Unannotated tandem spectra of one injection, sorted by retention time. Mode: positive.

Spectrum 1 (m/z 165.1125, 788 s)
95.108 = 15
98.918 = 7
107.065 = 10
107.966 = 5
124.087 = 62
125.085 = 10
136.062 = 12
148.084 = 8
165.112 = 100

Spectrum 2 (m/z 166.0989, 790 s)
83.059 = 16
98.098 = 13
120.076 = 19
124.088 = 28
125.087 = 17
131.051 = 8
148.064 = 6
148.086 = 9
166.099 = 100

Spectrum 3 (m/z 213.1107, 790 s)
83.085 = 20
87.102 = 7
111.119 = 11
130.087 = 89
131.089 = 15
132.092 = 8
170.192 = 20
213.112 = 100

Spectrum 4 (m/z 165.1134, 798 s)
97.065 = 10
98.921 = 9
107.056 = 8
108.057 = 14
109.054 = 7
119.977 = 7
121.968 = 5
122.073 = 4
124.084 = 13
125.089 = 14
137.099 = 9
148.088 = 11
165.117 = 100

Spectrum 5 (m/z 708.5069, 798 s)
123.040 = 10
222.863 = 9
233.047 = 9
251.046 = 9
284.820 = 8
327.072 = 25
332.665 = 8
383.142 = 47
384.136 = 14
430.230 = 8
439.201 = 57
440.205 = 18
441.207 = 10
495.265 = 83
496.271 = 28
497.272 = 12
551.328 = 100
552.334 = 25
607.386 = 45
608.395 = 29
639.502 = 8
663.457 = 78
664.454 = 37
665.453 = 11
666.473 = 8
705.455 = 16
706.532 = 11
708.509 = 80

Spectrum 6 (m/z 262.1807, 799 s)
116.055 = 4
145.101 = 5
146.100 = 7
158.070 = 5
160.955 = 7
165.092 = 7
177.991 = 7
188.083 = 5
212.012 = 5
217.890 = 4
233.895 = 6
260.173 = 8
262.178 = 100

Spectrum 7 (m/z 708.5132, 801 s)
147.121 = 3
169.986 = 3
184.073 = 12
184.853 = 4
311.152 = 4
327.077 = 25
328.084 = 5
383.139 = 35
384.142 = 5
439.203 = 48
440.202 = 22
441.214 = 3
495.265 = 85
496.267 = 40
497.275 = 8
551.327 = 60
552.328 = 28
589.519 = 3
607.392 = 70
608.397 = 38
609.395 = 5
644.583 = 3
663.453 = 83
664.457 = 44
665.443 = 6
665.464 = 6
705.450 = 4
708.512 = 100

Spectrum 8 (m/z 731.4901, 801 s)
184.073 = 37
551.330 = 4
686.442 = 64
686.591 = 3
687.443 = 100
688.445 = 17
689.454 = 3
727.968 = 5
728.476 = 4
731.488 = 19

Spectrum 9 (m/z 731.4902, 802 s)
184.073 = 46
185.079 = 5
663.453 = 8
664.458 = 9
686.437 = 58
687.444 = 100
688.443 = 19
689.471 = 3
690.459 = 3
727.465 = 4
727.972 = 9
728.490 = 4
729.388 = 4
729.478 = 4
731.492 = 27

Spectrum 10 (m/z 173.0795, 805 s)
130.063 = 13
131.060 = 6
132.082 = 14
148.981 = 8
173.078 = 100

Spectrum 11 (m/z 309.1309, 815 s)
80.948 = 37
98.063 = 11
135.001 = 12
138.912 = 16
140.897 = 7
151.040 = 11
177.026 = 8
181.004 = 7
181.091 = 12
194.106 = 8
199.957 = 11
214.149 = 14
226.950 = 9
242.846 = 10
249.134 = 7
249.936 = 11
268.299 = 11
268.772 = 10
268.849 = 10
270.273 = 13
307.159 = 26
307.197 = 17
309.134 = 100

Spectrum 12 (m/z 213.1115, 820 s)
123.113 = 8
130.085 = 99
142.986 = 6
160.088 = 4
170.195 = 4
171.180 = 7
213.112 = 100

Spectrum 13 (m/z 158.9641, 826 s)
90.977 = 100
158.965 = 14

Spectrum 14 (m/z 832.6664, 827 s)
99.121 = 1
203.054 = 1
218.922 = 1
226.031 = 1
257.018 = 1
286.792 = 1
351.139 = 1
425.215 = 1
443.262 = 1
463.238 = 1
528.850 = 1
557.400 = 1
591.898 = 1
626.816 = 1
651.533 = 2
652.535 = 1
661.369 = 1
723.978 = 1
745.476 = 1
772.499 = 1
787.057 = 1
790.862 = 1
828.557 = 1
829.548 = 1
829.659 = 1
830.504 = 1
830.558 = 2
832.664 = 100

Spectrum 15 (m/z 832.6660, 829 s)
169.096 = 1
252.077 = 1
320.368 = 1
327.243 = 1
336.845 = 1
390.263 = 1
507.281 = 1
519.322 = 2
522.205 = 1
534.341 = 1
647.518 = 2
648.517 = 1
650.511 = 1
670.596 = 3
670.639 = 2
695.864 = 2
750.540 = 1
753.473 = 1
762.493 = 1
769.499 = 1
771.501 = 1
815.851 = 1
826.129 = 1
828.699 = 1
830.567 = 2
830.607 = 2
831.160 = 1
832.662 = 100

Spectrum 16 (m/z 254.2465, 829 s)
82.039 = 15
83.079 = 16
97.104 = 16
123.051 = 15
139.148 = 12
185.110 = 12
198.858 = 10
212.237 = 20
254.246 = 100

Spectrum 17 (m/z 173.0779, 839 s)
90.905 = 8
95.087 = 11
149.941 = 6
173.080 = 100

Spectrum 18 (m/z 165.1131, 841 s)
80.947 = 6
83.062 = 7
124.087 = 14
125.070 = 6
145.961 = 7
147.091 = 4
148.082 = 6
149.090 = 8
165.112 = 100

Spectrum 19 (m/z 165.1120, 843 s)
83.061 = 8
84.082 = 9
107.061 = 9
119.972 = 6
124.083 = 27
129.971 = 10
148.083 = 6
165.113 = 100

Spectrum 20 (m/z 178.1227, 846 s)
119.045 = 5
122.060 = 11
178.125 = 100

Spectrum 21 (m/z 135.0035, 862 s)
88.041 = 8
123.964 = 7
135.003 = 100

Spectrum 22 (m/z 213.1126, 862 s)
129.048 = 7
130.087 = 100
145.041 = 6
170.195 = 6
172.069 = 6
172.991 = 9
176.038 = 6
213.113 = 71

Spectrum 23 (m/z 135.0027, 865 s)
105.981 = 7
123.964 = 5
135.003 = 100

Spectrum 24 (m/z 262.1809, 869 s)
80.949 = 8
90.965 = 5
110.084 = 5
135.004 = 17
138.903 = 7
148.034 = 3
149.058 = 6
164.072 = 5
178.125 = 5
179.071 = 4
205.119 = 4
207.132 = 8
224.121 = 3
245.162 = 5
262.179 = 100

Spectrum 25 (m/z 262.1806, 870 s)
82.944 = 3
90.977 = 2
119.089 = 4
121.062 = 3
135.004 = 7
149.061 = 7
164.104 = 4
189.114 = 3
203.071 = 3
207.007 = 3
209.877 = 2
219.158 = 3
222.120 = 4
258.767 = 5
262.182 = 100

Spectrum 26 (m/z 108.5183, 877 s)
87.005 = 45
98.517 = 100

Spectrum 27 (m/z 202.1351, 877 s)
120.057 = 81
121.058 = 9
121.967 = 7
139.099 = 9
143.059 = 12
150.973 = 18
159.088 = 15
159.944 = 10
160.087 = 10
163.083 = 14
184.091 = 10
187.126 = 9
202.133 = 100

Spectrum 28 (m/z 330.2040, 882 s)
106.945 = 6
124.090 = 45
165.116 = 40
166.097 = 12
188.976 = 6
194.851 = 5
206.143 = 6
207.124 = 100
208.130 = 9
215.876 = 5
216.055 = 9
224.883 = 6
230.143 = 21
237.858 = 7
252.998 = 8
268.876 = 10
273.159 = 10
284.883 = 8
286.885 = 7
288.897 = 6
303.865 = 6
306.899 = 8
308.896 = 8
325.882 = 7
327.910 = 5
328.321 = 5
328.358 = 8
330.205 = 11

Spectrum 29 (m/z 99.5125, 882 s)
78.994 = 7
82.996 = 10
83.077 = 6
88.004 = 36
96.010 = 10
97.010 = 100
97.992 = 6
98.009 = 11

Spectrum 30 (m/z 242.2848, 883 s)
85.100 = 4
115.975 = 4
126.023 = 3
160.952 = 3
173.093 = 2
176.963 = 4
178.994 = 2
179.981 = 5
191.872 = 3
199.225 = 2
200.975 = 3
203.002 = 4
207.884 = 2
208.876 = 3
210.885 = 2
211.881 = 4
215.912 = 2
219.984 = 3
225.901 = 4
226.893 = 3
235.919 = 4
236.883 = 4
237.883 = 3
238.874 = 5
238.956 = 2
240.226 = 3
242.283 = 100

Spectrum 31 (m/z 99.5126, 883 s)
74.938 = 7
76.932 = 4
78.996 = 9
87.005 = 57
88.004 = 44
89.001 = 5
89.954 = 3
90.948 = 5
92.949 = 10
93.003 = 9
93.956 = 4
96.009 = 14
97.010 = 100
98.006 = 25

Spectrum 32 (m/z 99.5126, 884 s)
78.001 = 6
83.997 = 5
87.006 = 63
88.005 = 45
89.003 = 12
90.946 = 5
91.005 = 4
96.008 = 43
97.010 = 100
98.009 = 19

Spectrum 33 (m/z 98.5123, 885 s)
76.102 = 4
77.998 = 9
87.004 = 100
87.055 = 5
88.006 = 26
90.946 = 3
96.009 = 61
97.010 = 45

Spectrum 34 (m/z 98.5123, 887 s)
77.998 = 13
82.995 = 5
87.005 = 100
88.005 = 19
90.944 = 8
95.012 = 14
96.009 = 67
97.010 = 85

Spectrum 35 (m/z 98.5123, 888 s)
77.998 = 5
82.999 = 4
86.006 = 9
87.005 = 95
88.005 = 15
88.954 = 3
90.950 = 9
95.014 = 6
96.009 = 100
96.087 = 4
97.011 = 17

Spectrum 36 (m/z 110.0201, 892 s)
78.000 = 9
86.008 = 5
87.004 = 100
96.010 = 55
97.012 = 4
98.015 = 8
99.014 = 27
99.949 = 4
105.015 = 7
110.021 = 5

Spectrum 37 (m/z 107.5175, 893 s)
77.000 = 48
78.942 = 36
86.005 = 100
90.948 = 40
93.018 = 43
95.011 = 36
97.951 = 30
98.016 = 47

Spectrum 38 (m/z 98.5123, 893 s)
78.000 = 20
86.007 = 19
86.967 = 4
87.005 = 100
95.012 = 8
96.009 = 86

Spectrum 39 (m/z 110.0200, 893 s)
78.000 = 15
82.996 = 3
86.006 = 6
87.005 = 100
88.005 = 4
90.947 = 3
95.012 = 4
96.010 = 64
97.010 = 4
98.014 = 7
99.013 = 26
110.021 = 3

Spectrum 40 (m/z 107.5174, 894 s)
78.001 = 33
81.998 = 27
83.996 = 21
84.015 = 66
86.006 = 57
87.005 = 85
88.951 = 25
93.022 = 100
96.010 = 23
96.043 = 27
97.946 = 20
98.013 = 33
99.020 = 46

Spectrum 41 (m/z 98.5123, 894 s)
78.000 = 8
86.005 = 9
87.004 = 100
95.012 = 5
96.010 = 89
97.009 = 6

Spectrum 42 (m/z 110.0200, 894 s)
78.000 = 9
86.006 = 8
87.004 = 100
88.006 = 4
90.947 = 4
95.012 = 4
96.009 = 55
97.010 = 4
98.014 = 11
99.013 = 32
99.948 = 6
105.015 = 5

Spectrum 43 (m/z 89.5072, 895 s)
77.999 = 10
86.005 = 6
87.004 = 100

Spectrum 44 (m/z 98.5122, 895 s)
77.999 = 19
86.007 = 7
87.004 = 100
90.948 = 3
95.013 = 8
96.010 = 76
97.007 = 5

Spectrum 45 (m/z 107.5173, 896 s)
84.011 = 29
86.008 = 20
87.005 = 54
88.953 = 16
93.020 = 100
95.013 = 49
96.009 = 19
104.017 = 16

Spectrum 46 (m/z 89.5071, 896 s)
77.999 = 14
86.007 = 7
87.004 = 100

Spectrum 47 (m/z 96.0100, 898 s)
78.000 = 7
86.007 = 9
87.005 = 100
90.947 = 10
96.010 = 40

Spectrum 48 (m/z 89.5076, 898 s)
77.999 = 15
86.008 = 11
87.005 = 100
88.007 = 13

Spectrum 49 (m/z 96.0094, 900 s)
77.001 = 3
77.999 = 10
86.007 = 19
87.005 = 100
90.945 = 6
96.009 = 37

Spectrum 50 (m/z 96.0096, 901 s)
78.000 = 20
86.007 = 21
87.005 = 100
90.947 = 7
96.010 = 48

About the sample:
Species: Mus musculus
Mass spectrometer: maXis
Study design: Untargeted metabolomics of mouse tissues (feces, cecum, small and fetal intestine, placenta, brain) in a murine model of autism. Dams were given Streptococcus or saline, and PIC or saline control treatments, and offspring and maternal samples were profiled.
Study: CalTech murine model autism study
MassIVE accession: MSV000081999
